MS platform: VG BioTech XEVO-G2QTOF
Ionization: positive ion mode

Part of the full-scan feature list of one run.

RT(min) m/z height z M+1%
10.99 299.201 8.2e2 - -
10.99 631.399 7.7e2 - -
10.99 289.182 5.6e2 - -
10.99 573.393 5.5e2 - -
10.99 149.097 4.3e2 - -
10.99 171.147 3.6e2 - -
10.99 186.101 3.4e2 - -
11.00 634.421 9.1e2 - -
11.00 483.407 5.8e2 - -
11.00 395.258 5.8e2 - -
11.00 391.268 5.4e2 - -
11.00 443.333 4.8e2 - -
11.00 643.408 3.6e2 - -
11.00 173.132 3.4e2 - -
11.00 598.417 5.8e2 - -
11.00 647.407 5.0e2 - -
11.00 285.187 4.3e2 - -
11.00 416.290 3.3e2 - -
11.00 408.259 3.3e2 - -
11.00 574.408 3.3e2 - -
11.00 460.305 6.9e2 - -
11.00 221.155 6.4e2 - -
11.00 632.411 5.0e2 - -
11.00 461.317 4.6e2 - -
11.00 689.391 3.9e2 - -
11.00 399.307 3.4e2 - -
11.00 657.386 5.2e2 - -
11.00 588.426 4.0e2 - -
11.00 161.099 3.6e2 - -
11.00 671.368 6.7e2 - -
11.00 407.257 5.7e2 - -
11.00 102.128 5.5e2 - -
11.00 363.242 4.5e2 - -
11.00 527.431 4.1e2 - -
11.00 365.246 3.8e2 - -
11.00 197.131 3.7e2 - -
11.00 316.197 3.4e2 - -
11.01 504.339 7.3e2 - -
11.01 438.386 5.8e2 - -
11.01 190.955 5.0e2 - -
